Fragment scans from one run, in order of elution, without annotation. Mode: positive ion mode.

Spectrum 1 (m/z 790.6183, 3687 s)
- ++++ (over 50%): 184.0299
- +++ (15 to 50%): 184.9948, 605.6693
- ++ (4 to 15%): 186.0057
- + (up to 4%): 649.6719, 731.6780, 747.7122

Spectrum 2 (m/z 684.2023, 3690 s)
- ++++ (over 50%): 341.0181, 355.0706, 359.0289
- +++ (15 to 50%): 149.0451, 221.0847, 225.0433, 239.0953, 281.0515, 285.0099, 299.0622, 400.9851, 429.0890
- ++ (4 to 15%): 147.0658, 207.0325, 223.0641, 266.9997, 418.9958, 475.0040

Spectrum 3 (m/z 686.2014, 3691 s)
- ++++ (over 50%): 149.0448, 221.0844, 225.0431, 341.0175, 343.0156, 355.0702, 357.0676, 359.0285, 361.0260, 431.0867
- +++ (15 to 50%): 223.0797, 239.0950, 285.0095, 299.0615, 342.0179, 356.0703, 360.0291, 429.0887

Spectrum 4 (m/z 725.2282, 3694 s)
- ++++ (over 50%): 146.9818, 184.0732
- +++ (15 to 50%): 185.0769, 186.0779, 542.4889, 579.5349, 601.5160
- ++ (4 to 15%): 95.0851, 123.1171, 135.1168, 187.0803, 361.2745, 364.2593, 600.5627, 605.5447, 627.5350, 666.4869
- + (up to 4%): 441.2358

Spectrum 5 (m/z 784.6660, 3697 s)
- ++++ (over 50%): 184.0734
- +++ (15 to 50%): 146.9818, 579.5345
- ++ (4 to 15%): 264.2687, 601.5162, 725.5087
- + (up to 4%): 124.9997

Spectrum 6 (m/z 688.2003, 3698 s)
- ++++ (over 50%): 343.0154, 357.0680, 361.0263
- +++ (15 to 50%): 149.0448, 221.0846, 223.0806, 225.0436, 341.0176, 342.0181, 344.0156, 345.0142, 358.0675, 359.0332, 360.0288, 362.0266, 363.0237, 431.0865, 433.0851

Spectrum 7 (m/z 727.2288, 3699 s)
- ++++ (over 50%): 602.6005, 667.6244, 683.5007, 684.6376
- +++ (15 to 50%): 414.4156, 586.6545, 603.6307, 668.5650, 708.6701, 709.6845
- ++ (4 to 15%): 454.5362, 563.6433, 601.6232, 647.2560, 671.7779, 681.7341, 697.5108, 710.7097

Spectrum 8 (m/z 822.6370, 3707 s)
- ++++ (over 50%): 183.9941
- +++ (15 to 50%): 681.6673, 763.6851
- + (up to 4%): 184.8646, 639.6389, 762.7551

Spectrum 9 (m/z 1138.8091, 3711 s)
- ++++ (over 50%): 1120.8741
- +++ (15 to 50%): 632.7322, 633.7252, 634.7325, 958.9466
- ++ (4 to 15%): 651.7566, 652.6881, 796.8333, 975.9496, 976.8722
- + (up to 4%): 264.3053, 615.7001, 650.7048, 795.8152, 814.7275, 957.8424, 1121.8344

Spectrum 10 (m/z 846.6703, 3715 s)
- ++++ (over 50%): 661.7221, 787.6655, 788.7330
- +++ (15 to 50%): 184.0028, 705.7454, 803.6317
- ++ (4 to 15%): 723.7615, 786.6688, 828.8223
- + (up to 4%): 490.5941, 663.7219

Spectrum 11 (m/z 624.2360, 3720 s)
- ++++ (over 50%): 221.0846, 225.0432
- +++ (15 to 50%): 149.0450, 239.0952, 281.0514, 295.1033, 299.0620
- ++ (4 to 15%): 147.0657, 167.0556, 207.0327, 313.1141, 355.0705, 369.1221
- + (up to 4%): 209.0117, 227.0226, 341.0186, 359.0287

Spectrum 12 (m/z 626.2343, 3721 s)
- ++++ (over 50%): 149.0448, 221.0843, 225.0429
- +++ (15 to 50%): 222.0851, 223.0809, 226.0431, 227.0392, 239.0949, 241.0915, 281.0508, 283.0484, 295.1031, 297.1001, 299.0619, 301.0591
- ++ (4 to 15%): 207.0323, 296.1039, 371.1204

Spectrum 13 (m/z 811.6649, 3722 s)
- ++++ (over 50%): 751.6723, 752.6174
- +++ (15 to 50%): 184.0541, 627.6819
- ++ (4 to 15%): 628.6846, 793.8054
- + (up to 4%): 753.2352

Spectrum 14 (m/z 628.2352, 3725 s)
- ++++ (over 50%): 611.1012
- +++ (15 to 50%): 221.0353, 223.0436, 297.0888, 341.3377, 371.1448, 373.1235
- ++ (4 to 15%): 222.0711, 295.1989, 296.0947, 298.1180, 299.1153, 342.3431, 370.2122, 372.1295, 445.1810, 447.1384, 521.0641

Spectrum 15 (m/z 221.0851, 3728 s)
- ++++ (over 50%): 117.1101, 175.2278, 193.1275, 203.2227
- +++ (15 to 50%): 105.1112, 129.0539, 143.1104, 161.2118, 165.1772, 204.1910, 205.1804, 207.0484
- ++ (4 to 15%): 97.1181, 123.1229, 138.1771, 152.0400, 163.1289, 202.2297

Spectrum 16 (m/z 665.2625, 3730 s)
- ++++ (over 50%): 609.4833, 648.5781
- +++ (15 to 50%): 342.2989, 343.3322, 344.3209, 553.4756, 607.9150, 608.5240, 630.7511, 646.6864, 647.6815
- ++ (4 to 15%): 270.2007, 341.3459, 552.4365, 566.6475, 649.3287
- + (up to 4%): 269.2107, 289.1711

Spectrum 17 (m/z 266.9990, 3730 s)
- ++++ (over 50%): 224.9789
- +++ (15 to 50%): 223.9784

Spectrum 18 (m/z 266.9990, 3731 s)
- ++++ (over 50%): 249.2280
- +++ (15 to 50%): 123.1263, 127.0840, 169.1355, 203.1487, 208.1440, 225.1804, 231.2124, 250.1098
- ++ (4 to 15%): 95.1182, 137.1213, 143.1252, 151.0459, 164.1382, 179.1254, 193.0728, 206.1443, 211.2274

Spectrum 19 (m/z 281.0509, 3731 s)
- ++++ (over 50%): 263.2144
- +++ (15 to 50%): 205.7999, 235.2498, 245.2933, 246.3074, 253.1764, 264.2448
- ++ (4 to 15%): 81.0125, 128.0731, 149.1891, 165.1292, 167.1213, 176.0409, 203.9708, 207.1464, 209.1769, 221.2654, 227.2542

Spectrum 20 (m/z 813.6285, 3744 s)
- ++++ (over 50%): 183.9831, 753.5956
- +++ (15 to 50%): 752.6392, 754.5917
- ++ (4 to 15%): 184.9794, 628.5975, 629.6105, 795.8272
- + (up to 4%): 630.6595, 794.8246

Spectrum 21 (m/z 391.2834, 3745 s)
- ++++ (over 50%): 149.0090, 279.1859
- +++ (15 to 50%): 113.0804, 167.0063
- ++ (4 to 15%): 71.0705, 261.2256
- + (up to 4%): 260.3260

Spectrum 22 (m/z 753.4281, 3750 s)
- ++++ (over 50%): 392.3862, 628.6761, 709.7017, 710.6587
- +++ (15 to 50%): 393.3737, 629.6719, 735.7137
- ++ (4 to 15%): 361.3441, 362.4067, 364.3081, 365.3635, 414.4114, 459.4236, 606.7442, 612.7825, 693.5039, 694.6931, 734.6717

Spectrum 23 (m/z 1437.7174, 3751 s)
- ++++ (over 50%): 402.3871, 788.5890, 792.8019, 795.7721, 811.5365, 1156.0322, 1392.4897, 1420.2323
- +++ (15 to 50%): 432.4605, 731.6648, 766.7722, 799.7654, 809.8796, 905.6907, 1109.9482, 1261.3604, 1307.4596, 1349.4504

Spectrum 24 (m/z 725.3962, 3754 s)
- ++++ (over 50%): 351.3793
- +++ (15 to 50%): 333.3635, 340.0334, 708.4185
- ++ (4 to 15%): 707.7551
- + (up to 4%): 706.8660

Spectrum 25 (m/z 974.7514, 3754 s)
- ++++ (over 50%): 266.9896
- +++ (15 to 50%): 184.0739, 224.9787
- ++ (4 to 15%): 265.9871, 476.0844
- + (up to 4%): 131.0546, 204.8398, 248.9878, 358.7107, 359.2339, 405.0158, 522.5544, 700.3516, 934.3677, 971.5116

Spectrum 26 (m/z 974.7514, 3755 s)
- ++++ (over 50%): 632.6888, 956.7962
- ++ (4 to 15%): 650.6724, 794.7565, 812.7270

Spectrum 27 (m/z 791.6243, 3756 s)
- ++++ (over 50%): 184.0735
- +++ (15 to 50%): 185.0770, 186.0778
- + (up to 4%): 124.9998

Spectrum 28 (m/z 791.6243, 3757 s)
- ++++ (over 50%): 183.9837
- +++ (15 to 50%): 185.0023, 185.9932

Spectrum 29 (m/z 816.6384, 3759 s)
- ++++ (over 50%): 184.0306
- +++ (15 to 50%): 185.0382, 757.6671
- ++ (4 to 15%): 185.9906, 631.7506, 773.7355, 798.8947
- + (up to 4%): 633.4828

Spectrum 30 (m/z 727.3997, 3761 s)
- ++++ (over 50%): 342.1375, 710.5357
- +++ (15 to 50%): 340.1226, 341.2661, 552.6215, 668.6613, 709.5862
- ++ (4 to 15%): 180.2139, 426.4170, 454.4548, 566.6111, 586.8442, 596.7224, 603.6995, 625.9379, 629.7600, 683.7389, 708.4872

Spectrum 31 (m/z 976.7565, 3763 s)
- ++++ (over 50%): 958.8800
- +++ (15 to 50%): 633.8643, 634.8368
- ++ (4 to 15%): 632.8708, 652.8427
- + (up to 4%): 616.6684, 651.8667, 796.8604, 959.6594

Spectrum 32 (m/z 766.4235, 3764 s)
- ++++ (over 50%): 184.0735
- +++ (15 to 50%): 185.0771, 186.0779
- ++ (4 to 15%): 124.9997, 146.9820, 264.2688, 707.4987
- + (up to 4%): 187.0812, 279.2671, 668.4705

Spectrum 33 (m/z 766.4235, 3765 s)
- ++++ (over 50%): 184.0213, 625.6840, 707.6669
- +++ (15 to 50%): 185.0648, 586.7010, 749.7393
- ++ (4 to 15%): 186.0432, 264.3192, 361.3933, 378.4367, 406.4296, 668.6307, 706.9696, 708.8083, 723.6976, 747.8096, 748.6824
- + (up to 4%): 611.7651

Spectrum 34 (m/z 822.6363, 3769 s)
- ++++ (over 50%): 184.0130
- +++ (15 to 50%): 762.6731, 763.6724
- ++ (4 to 15%): 639.6711, 681.6546, 779.6125

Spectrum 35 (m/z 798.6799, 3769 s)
- ++++ (over 50%): 184.0453, 657.7191, 780.8286
- +++ (15 to 50%): 184.9989, 618.7180, 739.7464
- ++ (4 to 15%): 636.8278, 657.0530, 738.6635, 754.7902, 755.7477, 780.1772, 781.5793
- + (up to 4%): 186.1414, 504.5020, 591.6993, 615.7220, 737.7319

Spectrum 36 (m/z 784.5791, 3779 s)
- ++++ (over 50%): 725.5734
- +++ (15 to 50%): 601.5886
- ++ (4 to 15%): 183.9806, 392.3018, 393.3243, 643.6667, 724.6594
- + (up to 4%): 394.3651, 579.7136, 723.8091, 766.6794

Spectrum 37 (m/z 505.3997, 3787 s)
- ++++ (over 50%): 487.5166
- ++ (4 to 15%): 109.1334, 253.1754, 323.3762, 446.3587, 447.3539, 469.5597, 486.6714, 488.5578, 497.2144
- + (up to 4%): 123.1562, 125.0475, 193.1025, 295.3580, 309.3496, 343.3777, 393.4749, 463.5354

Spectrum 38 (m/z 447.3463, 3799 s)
- ++++ (over 50%): 141.0405, 289.1073
- +++ (15 to 50%): 85.0388, 99.0554, 307.1635
- ++ (4 to 15%): 148.9503, 429.3709
- + (up to 4%): 431.2118

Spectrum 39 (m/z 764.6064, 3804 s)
- ++++ (over 50%): 184.0370
- +++ (15 to 50%): 185.0065
- ++ (4 to 15%): 186.0331, 294.3268, 579.6567, 623.6686, 640.7740
- + (up to 4%): 639.7261, 746.7646

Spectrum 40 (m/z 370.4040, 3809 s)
- ++++ (over 50%): 338.4006, 352.4237
- ++ (4 to 15%): 339.4219, 353.3978

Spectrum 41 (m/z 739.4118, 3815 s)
- ++++ (over 50%): 365.3191
- +++ (15 to 50%): 339.9579, 347.3352, 722.4152
- ++ (4 to 15%): 721.0563, 721.8027

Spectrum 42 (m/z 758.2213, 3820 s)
- ++++ (over 50%): 149.0450, 184.0736, 281.0514, 299.0620, 341.0181, 359.0288, 415.0371
- +++ (15 to 50%): 221.0846, 225.0433, 239.0953, 285.0099, 344.9767, 355.0704
- ++ (4 to 15%): 147.0658, 167.0556, 326.9662, 429.0887, 475.0032

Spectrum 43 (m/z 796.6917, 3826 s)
- ++++ (over 50%): 264.2690, 265.2721
- +++ (15 to 50%): 184.0738
- ++ (4 to 15%): 252.2693, 253.2728, 266.2752, 282.2797, 283.2829, 615.6284, 616.6339, 617.6438, 633.6385, 796.6986
- + (up to 4%): 368.3896, 369.3930, 603.6285, 618.6467, 634.6425

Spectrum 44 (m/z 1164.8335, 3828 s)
- ++++ (over 50%): 1147.1134
- +++ (15 to 50%): 515.3942, 579.2850, 642.9584, 660.9105, 755.8260, 768.2903, 772.4598, 784.1498, 808.7413, 822.6980, 874.3052, 881.0535, 986.8829, 1076.2235, 1107.0093, 1121.9875, 1129.8147

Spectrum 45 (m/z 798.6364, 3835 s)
- ++++ (over 50%): 183.9978
- +++ (15 to 50%): 265.2683, 616.7545, 617.7501, 739.6317
- ++ (4 to 15%): 185.0321, 264.2450, 266.2493, 615.7686, 618.7730, 619.8579, 634.7396, 635.8538, 657.7551, 738.6938
- + (up to 4%): 614.8293, 633.8203, 780.9712

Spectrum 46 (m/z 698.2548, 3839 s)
- ++++ (over 50%): 149.0449, 221.0845, 225.0431
- +++ (15 to 50%): 239.0951, 281.0512, 295.1031, 299.0619
- ++ (4 to 15%): 147.0656, 167.0555, 207.0325, 209.0117, 355.0703, 369.1220
- + (up to 4%): 227.0226, 285.0093, 313.1140, 341.0179, 359.0285

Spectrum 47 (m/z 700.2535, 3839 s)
- ++++ (over 50%): 149.0449, 221.0845, 225.0431
- +++ (15 to 50%): 222.0849, 223.0811, 226.0435, 227.0393, 239.0950, 281.0513, 283.0486, 295.1031, 297.1008, 299.0618, 301.0591
- ++ (4 to 15%): 207.0323, 241.0918, 282.0515, 300.0622

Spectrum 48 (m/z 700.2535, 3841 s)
- ++++ (over 50%): 149.0450, 221.0846, 223.0811, 225.0432, 227.0394
- +++ (15 to 50%): 150.0441, 151.0416, 167.0558, 207.0328, 222.0854, 226.0435, 239.0952, 241.0917, 281.0515, 283.0487, 299.0622, 300.0623, 301.0591

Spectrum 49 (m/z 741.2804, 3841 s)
- ++++ (over 50%): 370.4236, 681.7079
- +++ (15 to 50%): 440.4503, 600.7219, 682.7034, 723.0494, 723.8918
- ++ (4 to 15%): 439.4210, 467.4445, 510.3909, 599.7453, 608.8857, 683.6328, 697.6798, 698.6670, 706.7435, 710.0875, 732.3135

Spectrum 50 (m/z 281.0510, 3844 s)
- ++++ (over 50%): 263.2075
- +++ (15 to 50%): 245.1409, 264.1682
- ++ (4 to 15%): 155.0753, 175.1072, 205.2337, 207.2280, 211.0922, 222.1658, 224.9761, 238.1287, 239.1835, 246.2659, 249.0959, 253.2655, 264.9679, 267.1298, 268.9698

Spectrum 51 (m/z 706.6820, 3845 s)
- ++++ (over 50%): 184.0734
- +++ (15 to 50%): 580.3631
- ++ (4 to 15%): 327.0776, 453.2174, 454.2227, 579.3598
- + (up to 4%): 124.9997, 264.2681, 328.0812

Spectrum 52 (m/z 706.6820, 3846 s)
- ++++ (over 50%): 580.4407
- +++ (15 to 50%): 184.0110, 579.4429, 630.7393, 648.7231
- ++ (4 to 15%): 453.2827, 454.2330, 565.7162, 688.7419, 689.6121
- + (up to 4%): 184.9489, 223.1001, 224.1379, 373.2255, 581.4977, 646.6566, 649.6924, 671.7673

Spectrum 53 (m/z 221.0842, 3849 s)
- ++++ (over 50%): 203.2348
- +++ (15 to 50%): 72.9908, 123.0615, 161.0471, 165.1053, 175.1237, 207.0169
- ++ (4 to 15%): 109.0580, 136.9787, 143.0482, 162.0153, 163.0017, 164.2004, 175.8026, 185.1300, 191.1955, 193.1938, 206.1105

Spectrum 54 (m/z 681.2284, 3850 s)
- ++++ (over 50%): 662.6985, 663.7550
- +++ (15 to 50%): 383.4079, 575.5911, 576.5607, 623.7714, 625.5555, 664.5984
- ++ (4 to 15%): 211.0523, 295.3066, 381.3232, 407.3770, 408.3850, 409.4338, 418.9279, 429.3406, 547.4839, 622.9094

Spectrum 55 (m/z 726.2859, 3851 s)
- ++++ (over 50%): 601.6247, 644.7615, 666.6473, 667.6486, 708.6959
- +++ (15 to 50%): 352.4193, 364.3493, 369.4405, 579.7553, 594.7618, 602.6456, 627.7556, 628.6906, 669.6688, 707.8211, 709.6078
- ++ (4 to 15%): 453.4617, 585.7710

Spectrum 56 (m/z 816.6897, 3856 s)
- ++++ (over 50%): 184.0734
- +++ (15 to 50%): 185.0769
- ++ (4 to 15%): 124.9998, 186.0777

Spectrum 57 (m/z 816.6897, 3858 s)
- ++++ (over 50%): 184.0278
- +++ (15 to 50%): 185.0237, 186.0024, 654.7802, 798.8495
- ++ (4 to 15%): 631.7049, 653.8521, 675.7290, 757.6876
- + (up to 4%): 187.0475, 652.8198

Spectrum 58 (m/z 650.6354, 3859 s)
- ++++ (over 50%): 632.7538
- +++ (15 to 50%): 633.7369
- ++ (4 to 15%): 590.4239, 592.6312, 594.5884, 615.7727, 618.8090
- + (up to 4%): 591.6987, 605.1079, 605.8035, 614.7391

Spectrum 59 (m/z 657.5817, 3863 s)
- ++++ (over 50%): 264.2687, 265.2720, 313.2528
- +++ (15 to 50%): 262.2533, 263.2567, 282.2794, 387.2895, 657.5787
- ++ (4 to 15%): 173.1328, 201.1642, 215.1795, 250.2532, 252.2690, 253.2722, 280.2637, 283.2827, 295.2422, 331.2636

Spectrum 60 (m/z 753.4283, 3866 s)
- ++++ (over 50%): 379.4538
- +++ (15 to 50%): 340.0602, 361.4451, 380.3739, 736.3530
- ++ (4 to 15%): 362.4268
- + (up to 4%): 341.0616, 381.3740, 737.4675

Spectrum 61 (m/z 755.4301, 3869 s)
- ++++ (over 50%): 379.3907, 381.4405, 738.3792
- +++ (15 to 50%): 380.4415
- ++ (4 to 15%): 340.0673, 341.1046, 342.0648, 736.3875, 737.2308
- + (up to 4%): 195.2427, 225.2838, 695.6406

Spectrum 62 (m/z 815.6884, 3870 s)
- ++++ (over 50%): 183.9829
- +++ (15 to 50%): 184.9948, 797.7912
- ++ (4 to 15%): 185.9692
- + (up to 4%): 653.8221, 674.7631

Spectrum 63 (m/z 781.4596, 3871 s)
- ++++ (over 50%): 392.3346, 721.5977, 722.5988, 737.6050
- +++ (15 to 50%): 183.9501, 389.3171, 390.3853, 393.3043, 413.4905, 420.3669, 597.6229, 639.6879, 640.7105, 738.6112, 762.7497, 763.6848
- ++ (4 to 15%): 421.4010, 598.5884

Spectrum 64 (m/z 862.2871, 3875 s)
- ++++ (over 50%): 237.0794
- +++ (15 to 50%): 146.9818, 184.0734, 678.6161
- ++ (4 to 15%): 311.0975, 483.9461, 657.5792, 679.5460, 679.6365, 802.6107
- + (up to 4%): 223.0641, 482.9528, 803.5156, 803.6346

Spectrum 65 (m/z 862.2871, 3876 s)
- ++++ (over 50%): 237.0511, 802.7116, 803.7870
- +++ (15 to 50%): 679.7133
- ++ (4 to 15%): 207.0298, 223.0396, 311.1071, 355.0915, 371.1270, 385.1996, 429.1229, 445.2283, 459.2248, 484.1057, 678.7169
- + (up to 4%): 184.0069, 533.3489, 607.3288

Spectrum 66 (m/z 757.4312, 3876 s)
- ++++ (over 50%): 381.4222, 697.6783, 698.6417, 740.2115
- +++ (15 to 50%): 184.0259, 738.6875
- ++ (4 to 15%): 342.0637, 343.1539, 379.4630, 573.6067, 574.7097, 615.7409, 625.9725, 640.6650, 696.9649, 713.7977, 740.9412, 749.1376

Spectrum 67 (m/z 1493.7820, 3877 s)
- ++++ (over 50%): 732.6964, 734.7552, 747.6923, 760.8489, 853.6559, 1435.1866
- +++ (15 to 50%): 587.7208, 741.6919, 746.7693, 749.9512, 869.6150, 873.7770, 921.6355, 993.3021, 1214.0533, 1415.7097, 1452.0405, 1476.1301

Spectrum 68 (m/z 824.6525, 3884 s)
- ++++ (over 50%): 184.0068, 765.6658
- ++ (4 to 15%): 185.0033, 641.6750, 683.6999
- + (up to 4%): 764.5585, 806.8786

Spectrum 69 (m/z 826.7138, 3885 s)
- ++++ (over 50%): 685.6591
- +++ (15 to 50%): 183.9761, 767.6071, 808.7675
- + (up to 4%): 185.0838, 643.6413, 646.8173, 768.6381, 817.5371

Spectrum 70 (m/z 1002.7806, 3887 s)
- ++++ (over 50%): 984.9888
- +++ (15 to 50%): 939.8826
- ++ (4 to 15%): 646.5235, 660.9357, 662.1833, 687.8832, 811.9213, 836.0063, 837.0132, 864.0551, 878.7039, 879.7313, 880.8618, 942.9291, 944.0156, 959.7016, 962.2161, 984.0319

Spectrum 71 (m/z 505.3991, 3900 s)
- ++++ (over 50%): 487.5321
- ++ (4 to 15%): 109.1008, 125.0303, 137.1098, 179.1180, 193.1804, 197.1714, 207.2386, 209.1980, 281.2987, 403.7483, 417.4612, 445.7071, 447.4044, 449.7269, 463.5240, 488.3297, 497.1262

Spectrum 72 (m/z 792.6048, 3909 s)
- ++++ (over 50%): 184.0734
- +++ (15 to 50%): 185.0770, 186.0778
- ++ (4 to 15%): 124.9997
- + (up to 4%): 187.0814

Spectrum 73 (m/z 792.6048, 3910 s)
- ++++ (over 50%): 183.9640, 607.6298
- +++ (15 to 50%): 184.9697, 186.0525, 651.6080, 733.5952, 773.7949, 774.6955
- ++ (4 to 15%): 605.6005, 606.5991, 667.6943, 668.6635, 669.5000, 732.6155, 748.6194, 749.5186, 762.5519, 775.8959

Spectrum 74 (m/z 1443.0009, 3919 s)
- ++++ (over 50%): 843.4585, 1425.3944, 1433.8374
- +++ (15 to 50%): 433.3996, 445.4468, 507.3864, 616.6920, 639.6549, 770.6661, 802.9728, 863.7560, 906.8230, 1122.8911, 1159.8350, 1272.0946, 1312.9706, 1411.1003, 1424.5457

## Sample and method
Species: Homo sapiens
Acquired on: LTQ Orbitrap Velos
Material: primary lung fibroblasts
Method: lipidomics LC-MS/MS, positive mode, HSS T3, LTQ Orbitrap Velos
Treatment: icMERS-CoV infection
Time: 12 h
Data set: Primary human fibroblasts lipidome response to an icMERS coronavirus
